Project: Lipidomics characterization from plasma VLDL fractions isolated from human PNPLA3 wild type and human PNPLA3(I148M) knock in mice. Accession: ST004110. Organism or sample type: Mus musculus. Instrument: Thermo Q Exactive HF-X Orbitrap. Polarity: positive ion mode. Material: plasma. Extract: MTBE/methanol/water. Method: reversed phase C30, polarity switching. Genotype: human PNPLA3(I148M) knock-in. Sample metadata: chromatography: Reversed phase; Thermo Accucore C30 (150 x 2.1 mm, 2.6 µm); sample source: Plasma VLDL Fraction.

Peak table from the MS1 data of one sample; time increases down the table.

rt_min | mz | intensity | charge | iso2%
16.47 | 588.5568 | 2.7e5 | - | -
16.47 | 457.2776 | 1.8e5 | - | -
16.49 | 506.4729 | 3.5e5 | 1 | -
16.49 | 776.6165 | 3.0e5 | 1 | -
16.50 | 874.6699 | 4.4e5 | - | -
16.50 | 768.5909 | 2.2e5 | - | -
16.51 | 824.6542 | 4.8e5 | 1 | -
16.51 | 506.5133 | 2.0e5 | - | -
16.55 | 255.1062 | 4.3e5 | - | -
16.58 | 648.5723 | 3.3e5 | 1 | -
16.58 | 866.6640 | 2.6e5 | 1 | -
16.59 | 840.6488 | 7.6e5 | 1 | -
16.59 | 395.3549 | 2.9e5 | - | -
16.59 | 826.5733 | 2.5e5 | - | -
16.59 | 339.1776 | 2.0e5 | - | -
16.62 | 610.5200 | 1.8e5 | - | -
16.64 | 832.6229 | 3.7e5 | 1 | -
16.64 | 659.6048 | 2.0e5 | - | -
16.65 | 231.1202 | 1.8e5 | - | -
16.67 | 341.1935 | 2.1e5 | - | -
16.68 | 638.5734 | 2.5e5 | - | -
16.72 | 822.6379 | 5.7e5 | 1 | -
16.72 | 369.3509 | 1.8e5 | - | -
16.74 | 748.6224 | 5.4e5 | 1 | -
16.74 | 277.0694 | 2.1e5 | - | -
16.74 | 425.2875 | 1.8e5 | - | -
16.75 | 730.5756 | 3.9e5 | 1 | -
16.75 | 385.2927 | 1.8e5 | - | -
16.79 | 850.6680 | 7.6e5 | 1 | -
16.80 | 688.6404 | 5.5e5 | - | -
16.82 | 828.5892 | 3.5e5 | 1 | -
16.85 | 224.1502 | 1.8e5 | - | -
16.86 | 744.6742 | 2.4e5 | - | -
16.86 | 337.2346 | 1.7e5 | - | -
16.88 | 344.1763 | 2.3e5 | - | -
16.88 | 776.6452 | 2.0e5 | - | -
16.89 | 210.1796 | 1.9e5 | - | -
16.91 | 770.6900 | 3.0e5 | - | -
16.91 | 283.2245 | 2.4e5 | - | -
16.91 | 221.1761 | 2.2e5 | - | -
16.91 | 706.5744 | 2.2e5 | - | -
16.92 | 679.5760 | 7.7e5 | - | -
16.92 | 214.2166 | 6.0e5 | - | -
16.92 | 620.5978 | 2.6e5 | - | -
16.92 | 381.1496 | 2.2e5 | - | -
16.92 | 766.7187 | 1.9e5 | - | -
16.92 | 241.1296 | 1.8e5 | - | -
16.92 | 452.3585 | 1.8e5 | - | -
16.94 | 729.6616 | 8.5e5 | 1 | -
16.94 | 759.6724 | 5.5e5 | - | -
16.94 | 809.6254 | 4.0e5 | - | -
16.94 | 875.7568 | 3.8e5 | 1 | -
16.94 | 230.2480 | 2.6e5 | - | -
16.94 | 1068.9448 | 2.1e5 | - | -
16.94 | 1043.9389 | 2.1e5 | - | -
16.94 | 736.6408 | 2.0e5 | - | -
16.94 | 254.1611 | 1.8e5 | - | -
16.95 | 230.1239 | 4.0e5 | - | -
16.95 | 876.6851 | 3.2e5 | - | -
16.95 | 224.9388 | 2.6e5 | - | -
16.95 | 430.3644 | 2.2e5 | - | -
16.95 | 469.3935 | 2.1e5 | - | -
16.95 | 409.2551 | 2.1e5 | - | -
16.95 | 769.7189 | 2.1e5 | - | -
16.95 | 765.7203 | 2.1e5 | - | -
16.95 | 252.1448 | 2.0e5 | - | -
16.95 | 227.2118 | 1.9e5 | - | -
16.95 | 637.6251 | 1.8e5 | - | -
16.95 | 225.0654 | 1.8e5 | - | -
16.96 | 203.4167 | 9.9e5 | 2 | -
16.96 | 203.4228 | 7.3e5 | - | -
16.96 | 1071.9399 | 5.4e5 | 1 | -
16.96 | 203.6674 | 5.4e5 | - | -
16.96 | 761.6895 | 4.4e5 | - | -
16.96 | 203.6736 | 3.8e5 | - | -
16.96 | 577.5684 | 3.3e5 | 1 | -
16.96 | 426.3196 | 2.8e5 | - | -
16.96 | 791.6907 | 2.8e5 | - | -
16.96 | 903.6548 | 2.8e5 | - | -
16.96 | 446.8330 | 1.9e5 | - | -
16.96 | 897.6377 | 1.7e5 | - | -
16.98 | 773.6888 | 1.2e6 | 1 | 16
16.98 | 906.2610 | 9.4e5 | 1 | 75
16.98 | 751.5183 | 6.4e5 | - | -
16.98 | 1027.9144 | 4.5e5 | 1 | 34
16.98 | 283.0804 | 2.9e5 | - | -
16.98 | 751.6332 | 2.4e5 | - | -
16.98 | 859.7628 | 2.4e5 | - | -
16.98 | 339.3454 | 1.9e5 | - | -
16.98 | 496.3852 | 1.7e5 | - | -
16.99 | 223.0700 | 3.7e5 | - | -
16.99 | 818.6546 | 3.1e5 | - | -
16.99 | 740.5784 | 2.4e5 | - | -
16.99 | 723.5225 | 1.8e5 | - | -
16.99 | 717.6150 | 1.7e5 | - | -
17.01 | 785.6900 | 3.7e5 | - | -
17.01 | 323.1828 | 1.9e5 | - | -
17.01 | 393.3336 | 1.8e5 | - | -
17.02 | 665.5992 | 1.9e5 | - | -
17.02 | 719.6512 | 1.7e5 | - | -
17.05 | 594.5828 | 2.2e5 | - | -
17.05 | 503.4941 | 1.9e5 | - | -
17.05 | 269.1607 | 1.7e5 | - | -
17.07 | 748.5236 | 1.8e5 | - | -
17.08 | 671.6421 | 7.4e5 | 1 | -
17.08 | 369.3516 | 7.2e5 | 1 | -
17.08 | 558.4885 | 3.5e5 | - | -
17.08 | 754.6955 | 3.3e5 | - | -
17.08 | 843.7676 | 2.4e5 | - | -
17.08 | 753.6987 | 2.3e5 | - | -
17.08 | 771.6386 | 2.0e5 | - | -
17.08 | 798.7208 | 1.8e5 | - | -
17.10 | 961.8324 | 6.9e5 | 1 | 22
17.10 | 552.4784 | 4.8e5 | 1 | -
17.10 | 646.6145 | 3.4e5 | 1 | -
17.10 | 729.6920 | 3.2e5 | - | -
17.10 | 727.6831 | 2.5e5 | - | -
17.10 | 728.6806 | 2.1e5 | - | -
17.10 | 782.7258 | 1.8e5 | - | -
17.11 | 756.5910 | 5.5e5 | 1 | -
17.11 | 713.6664 | 4.5e5 | 1 | -
17.11 | 804.5888 | 3.6e5 | 1 | -
17.11 | 737.7253 | 1.8e5 | - | -
17.13 | 739.5726 | 5.3e5 | - | -
17.13 | 563.4440 | 4.1e5 | 1 | -
17.13 | 939.8494 | 3.9e5 | 1 | -
17.13 | 792.6735 | 2.6e5 | 1 | -
17.13 | 892.6796 | 2.2e5 | - | -
17.13 | 1042.9297 | 1.8e5 | - | -
17.14 | 832.6610 | 4.1e5 | 1 | -
17.14 | 788.6216 | 1.9e5 | - | -
17.14 | 309.1306 | 1.8e5 | - | -
17.16 | 246.1015 | 6.8e5 | - | -
17.16 | 743.6789 | 3.2e5 | - | -
17.16 | 1008.8680 | 2.1e5 | - | -
17.16 | 898.7462 | 1.8e5 | - | -
17.17 | 808.6223 | 4.4e5 | - | -
17.17 | 761.6756 | 2.2e5 | - | -
17.17 | 839.7020 | 1.9e5 | - | -
17.17 | 323.1455 | 1.9e5 | - | -
17.17 | 830.7104 | 1.8e5 | - | -
17.18 | 725.6879 | 3.5e5 | - | -
17.18 | 268.1022 | 1.9e5 | - | -
17.20 | 1021.8333 | 1.8e5 | - | -
17.23 | 705.5916 | 2.4e5 | 1 | -
17.27 | 453.3256 | 1.8e5 | - | -
17.30 | 620.5981 | 1.9e5 | - | -
17.32 | 780.5894 | 1.9e5 | - | -
17.33 | 806.6483 | 5.0e5 | 1 | -
17.33 | 766.6560 | 3.3e5 | - | -
17.36 | 811.6052 | 3.6e5 | - | -
17.36 | 788.6172 | 3.5e5 | - | -
17.36 | 806.5702 | 2.3e5 | - | -
17.36 | 281.1723 | 1.9e5 | - | -
17.38 | 866.6640 | 2.7e5 | 1 | -
17.38 | 456.4205 | 2.2e5 | - | -
17.45 | 219.1451 | 2.2e5 | - | -
17.46 | 593.5987 | 2.9e5 | - | -
17.48 | 615.5811 | 2.6e5 | 1 | -
17.48 | 325.1617 | 2.6e5 | - | -
17.48 | 594.6024 | 1.9e5 | - | -
17.52 | 226.1744 | 5.1e5 | - | -
17.54 | 784.6228 | 2.4e5 | - | -
17.55 | 827.7045 | 3.6e5 | 1 | -
17.57 | 842.6642 | 3.7e5 | 1 | -
17.60 | 640.6243 | 2.1e5 | - | -
17.62 | 980.2792 | 9.6e5 | 1 | 100
17.63 | 961.8320 | 9.8e5 | 1 | 25
17.63 | 939.8498 | 7.8e5 | 1 | -
17.66 | 288.9220 | 1.8e5 | - | -
17.75 | 299.1099 | 4.4e5 | - | -
17.75 | 309.2035 | 1.9e5 | - | -
17.76 | 676.6036 | 3.5e5 | 1 | -
17.76 | 965.8658 | 1.9e5 | - | -
17.76 | 833.7121 | 1.9e5 | - | -
17.80 | 823.6679 | 3.0e5 | 1 | -
17.80 | 295.2129 | 1.8e5 | - | -
17.81 | 810.6384 | 6.3e5 | 1 | -
17.84 | 235.1553 | 2.4e5 | - | -
17.84 | 828.6843 | 2.3e5 | - | -
17.87 | 798.6830 | 6.0e5 | 1 | -
17.87 | 563.5338 | 4.0e5 | - | -
17.88 | 830.7087 | 1.8e5 | 1 | -
17.93 | 947.9126 | 9.6e5 | 1 | 25
17.93 | 1055.9457 | 4.1e5 | 1 | -
17.93 | 1026.9344 | 2.1e5 | - | -
17.94 | 878.7002 | 2.3e5 | - | -
17.94 | 1011.9174 | 2.0e5 | - | -
17.96 | 744.5937 | 2.4e5 | - | -
17.96 | 836.6531 | 2.1e5 | - | -
17.97 | 670.6106 | 1.0e6 | 1 | -
17.99 | 630.6191 | 6.9e5 | 1 | -
18.00 | 803.6716 | 3.1e5 | - | -
18.02 | 776.6544 | 2.1e5 | - | -
18.02 | 808.6223 | 1.9e5 | - | -
18.02 | 734.6070 | 1.7e5 | - | -
18.03 | 241.0697 | 1.8e5 | - | -
18.05 | 760.6226 | 8.0e5 | 1 | -
18.06 | 564.5363 | 1.8e5 | - | -
18.11 | 252.1449 | 1.8e5 | - | -
18.12 | 854.6986 | 2.4e5 | - | -
18.12 | 665.6002 | 1.8e5 | - | -
18.12 | 209.1649 | 1.7e5 | - | -
18.14 | 1054.2984 | 9.7e5 | 1 | 105
18.14 | 719.6468 | 4.3e5 | 1 | -
18.14 | 852.6852 | 3.8e5 | - | -
18.14 | 654.6403 | 3.0e5 | - | -
18.14 | 714.6890 | 2.9e5 | - | -
18.15 | 644.5959 | 9.9e5 | 1 | -
18.15 | 534.5446 | 2.0e5 | - | -
18.16 | 604.6034 | 7.9e5 | 1 | -
18.18 | 853.6884 | 2.0e5 | - | -
18.20 | 810.6385 | 3.7e5 | 1 | -
18.24 | 329.1935 | 2.6e5 | - | -
18.25 | 214.0500 | 2.0e5 | - | -
18.28 | 571.4619 | 2.7e5 | - | -
18.28 | 255.2180 | 2.2e5 | - | -
18.28 | 785.6885 | 2.1e5 | - | -
18.28 | 252.1811 | 1.9e5 | - | -
18.30 | 837.6830 | 7.7e5 | - | -
18.30 | 828.6857 | 2.6e5 | - | -
18.30 | 203.9207 | 2.0e5 | - | -
18.30 | 414.2700 | 1.9e5 | - | -
18.31 | 432.2381 | 1.7e5 | - | -
18.33 | 746.6615 | 2.0e5 | - | -
18.34 | 834.6808 | 2.3e5 | - | -
18.34 | 770.6896 | 2.3e5 | - | -
18.34 | 786.6388 | 2.2e5 | - | -
18.34 | 829.6884 | 1.9e5 | - | -
18.37 | 838.6864 | 4.0e5 | - | -
18.37 | 648.6295 | 2.3e5 | - | -
18.37 | 266.1967 | 1.9e5 | - | -
18.37 | 740.5788 | 1.8e5 | - | -
18.40 | 533.5412 | 4.5e5 | - | -
18.44 | 1052.9480 | 2.3e5 | 1 | -
18.44 | 813.6859 | 2.0e5 | - | -
18.46 | 984.9087 | 1.0e6 | 1 | 30
18.46 | 1055.9458 | 8.3e5 | 1 | 27
18.46 | 1026.9319 | 4.5e5 | 1 | -
18.46 | 1011.9191 | 2.9e5 | 1 | -
18.46 | 1025.9339 | 2.0e5 | - | -
18.46 | 894.6959 | 1.9e5 | 1 | -
18.55 | 443.3346 | 3.0e5 | - | -
18.56 | 356.2854 | 1.8e5 | - | -
18.58 | 1128.3180 | 8.6e5 | 1 | 96
18.58 | 829.7192 | 3.3e5 | - | -
18.58 | 830.7123 | 2.1e5 | - | -
18.61 | 870.6962 | 2.8e5 | 1 | -
18.62 | 668.6564 | 2.3e5 | - | -
18.64 | 636.6299 | 6.9e5 | 1 | 17
18.64 | 618.6182 | 2.9e5 | - | -
18.68 | 421.3521 | 2.0e5 | - | -
18.70 | 413.2663 | 4.9e5 | - | -
18.72 | 457.2775 | 1.9e5 | - | -
18.80 | 685.4364 | 4.5e5 | - | -
18.80 | 240.1707 | 1.8e5 | - | -
18.87 | 277.0694 | 2.5e5 | - | -
18.87 | 888.7094 | 2.3e5 | 1 | -
18.90 | 650.6455 | 2.4e5 | - | -
18.93 | 1014.7543 | 3.4e5 | 1 | -
19.01 | 399.3085 | 4.6e5 | - | -
19.02 | 746.6089 | 2.3e5 | - | -
19.07 | 672.6270 | 8.8e5 | 1 | -
19.08 | 632.6348 | 5.5e5 | 1 | 27
19.12 | 945.6957 | 5.3e5 | 1 | -
19.12 | 367.3360 | 2.9e5 | - | -
19.14 | 864.7090 | 4.1e5 | 1 | -
19.17 | 990.7554 | 9.3e5 | 1 | 25
19.17 | 1017.8943 | 3.7e5 | 1 | -
19.17 | 914.7244 | 2.3e5 | - | -
19.17 | 995.7114 | 2.0e5 | - | -
19.18 | 369.3518 | 1.1e6 | - | -
19.18 | 234.0974 | 7.5e5 | - | -
19.18 | 722.6116 | 5.3e5 | - | -
19.18 | 727.5648 | 3.5e5 | 1 | -
19.18 | 995.9137 | 3.0e5 | 1 | -
19.18 | 1040.7722 | 3.0e5 | 1 | -
19.21 | 591.5654 | 4.6e5 | 1 | -
19.21 | 735.5694 | 2.0e5 | - | -
19.23 | 248.0455 | 2.9e5 | - | -
19.28 | 795.6297 | 3.2e5 | 1 | -
19.29 | 817.6117 | 9.6e5 | 1 | 14
19.30 | 215.1255 | 8.6e5 | - | -
19.32 | 325.1985 | 2.1e5 | - | -
19.32 | 283.1875 | 1.8e5 | - | -
19.36 | 1037.7933 | 5.7e5 | 1 | -
19.36 | 921.6953 | 3.4e5 | 1 | -
19.36 | 443.1833 | 3.2e5 | - | -
19.36 | 987.6849 | 1.8e5 | - | -
19.38 | 890.7247 | 5.7e5 | 1 | -
19.39 | 711.5696 | 6.7e5 | 1 | -
19.41 | 1016.7713 | 1.1e6 | 1 | 30
19.41 | 328.2541 | 4.5e5 | - | -
19.41 | 671.5776 | 4.3e5 | 1 | -
19.41 | 1022.7306 | 1.9e5 | - | -
19.42 | 263.1494 | 1.8e5 | - | -
19.45 | 211.1330 | 5.4e5 | - | -
19.45 | 698.6094 | 1.9e5 | - | -
19.48 | 561.5727 | 4.3e5 | 1 | -
19.48 | 308.2433 | 2.1e5 | - | -
19.48 | 425.2875 | 1.9e5 | - | -
19.50 | 355.2818 | 7.9e5 | - | -
19.54 | 339.1393 | 2.9e5 | - | -
19.54 | 689.6430 | 1.8e5 | - | -
19.55 | 243.1565 | 2.4e5 | - | -
19.55 | 637.6251 | 1.8e5 | - | -
19.57 | 283.2245 | 3.3e5 | - | -
19.57 | 255.0855 | 2.8e5 | - | -
19.58 | 1013.7931 | 9.5e5 | 1 | 25
19.58 | 367.3362 | 2.8e5 | - | -
19.58 | 963.6854 | 2.7e5 | - | -
19.58 | 213.0869 | 2.6e5 | - | -
19.60 | 1063.8101 | 7.1e5 | 1 | 25
19.60 | 1013.7003 | 2.1e5 | - | -
19.60 | 871.6805 | 2.0e5 | 1 | -
19.60 | 665.5999 | 2.0e5 | - | -
19.60 | 430.3645 | 1.8e5 | - | -
19.61 | 866.7246 | 7.6e5 | 1 | 19
19.63 | 408.3326 | 1.9e5 | - | -
19.64 | 709.5546 | 3.0e5 | - | -
19.64 | 351.3300 | 2.3e5 | - | -
19.64 | 477.4786 | 1.9e5 | - | -
19.66 | 1018.7870 | 2.4e5 | 1 | -
19.66 | 268.1399 | 1.7e5 | - | -
19.67 | 212.1493 | 3.2e5 | - | -
19.67 | 814.7157 | 1.9e5 | - | -
19.69 | 897.6954 | 3.7e5 | 1 | -
19.69 | 687.5706 | 2.7e5 | - | -
19.69 | 659.6053 | 2.6e5 | - | -
19.69 | 686.4401 | 2.3e5 | - | -
19.69 | 679.6358 | 2.0e5 | - | -
19.69 | 917.7438 | 1.9e5 | - | -
19.74 | 313.9964 | 1.9e5 | - | -
19.74 | 282.1176 | 1.8e5 | - | -
19.76 | 311.2558 | 1.9e5 | - | -
19.76 | 744.6744 | 1.8e5 | - | -
19.77 | 311.1447 | 2.0e5 | - | -
19.77 | 817.7133 | 1.9e5 | - | -
19.77 | 230.2480 | 1.9e5 | - | -
19.77 | 791.6919 | 1.8e5 | - | -
19.79 | 989.7939 | 6.8e5 | 1 | 22
19.79 | 202.1439 | 4.5e5 | - | -
19.79 | 255.0751 | 2.9e5 | - | -
19.79 | 287.1467 | 2.5e5 | - | -
19.80 | 989.7013 | 4.7e5 | 1 | -
19.80 | 713.6566 | 2.0e5 | - | -
19.82 | 705.6393 | 5.2e5 | - | -
19.82 | 283.2130 | 2.1e5 | - | -
19.83 | 295.1879 | 2.4e5 | - | -
19.83 | 437.1937 | 2.0e5 | - | -
19.83 | 338.2176 | 1.7e5 | - | -
19.85 | 994.7868 | 7.5e5 | 1 | 44
19.86 | 870.7466 | 1.9e5 | - | -
19.88 | 425.2874 | 1.7e5 | - | -
19.89 | 873.6952 | 2.6e5 | 1 | -
19.89 | 766.7177 | 2.0e5 | - | -
19.91 | 897.6958 | 2.6e5 | 1 | -
19.92 | 942.7560 | 1.0e6 | 1 | -
19.92 | 816.7094 | 2.2e5 | - | -
19.92 | 356.2855 | 1.9e5 | - | -
19.92 | 293.2088 | 1.8e5 | - | -
19.93 | 685.5555 | 4.7e5 | 1 | -
19.93 | 751.6340 | 2.7e5 | - | -
19.93 | 663.5729 | 2.7e5 | - | -
19.93 | 295.2257 | 2.3e5 | - | -
19.96 | 313.1169 | 2.1e5 | - | -
19.98 | 761.6727 | 2.0e5 | - | -
19.98 | 270.1425 | 1.8e5 | - | -
19.98 | 335.2191 | 1.7e5 | - | -
19.99 | 1020.8018 | 3.2e5 | 1 | -
19.99 | 268.1400 | 2.1e5 | - | -
19.99 | 725.6886 | 1.9e5 | - | -
19.99 | 758.5702 | 1.8e5 | - | -
19.99 | 210.1603 | 1.7e5 | - | -
20.01 | 965.7008 | 4.7e5 | 1 | -
20.01 | 289.1622 | 2.3e5 | - | -
20.01 | 221.1013 | 2.1e5 | - | -
20.01 | 248.1870 | 2.1e5 | - | -
20.01 | 372.2804 | 1.8e5 | - | -
20.01 | 252.1812 | 1.7e5 | - | -
20.02 | 204.1240 | 1.7e5 | - | -
20.04 | 432.2808 | 1.9e5 | - | -
20.05 | 219.0860 | 1.9e5 | - | -
20.07 | 425.3667 | 2.2e5 | - | -
20.08 | 245.1362 | 1.8e5 | - | -
20.10 | 999.7428 | 1.0e6 | 1 | 29
20.10 | 900.7137 | 5.7e5 | 1 | -
20.11 | 229.1297 | 9.1e5 | - | -
20.11 | 842.7244 | 4.6e5 | 1 | -
20.11 | 1065.8263 | 4.6e5 | 1 | -
20.11 | 221.1398 | 4.4e5 | - | -
20.11 | 873.6948 | 4.0e5 | 1 | -
20.11 | 966.7965 | 2.4e5 | - | -
20.11 | 244.1406 | 2.2e5 | - | -
20.11 | 331.2092 | 1.9e5 | - | -
20.11 | 280.1761 | 1.8e5 | - | -
20.12 | 973.7274 | 3.7e5 | - | -
20.12 | 924.7144 | 2.4e5 | - | -
20.12 | 719.6504 | 2.4e5 | - | -
20.14 | 430.3645 | 1.8e5 | - | -
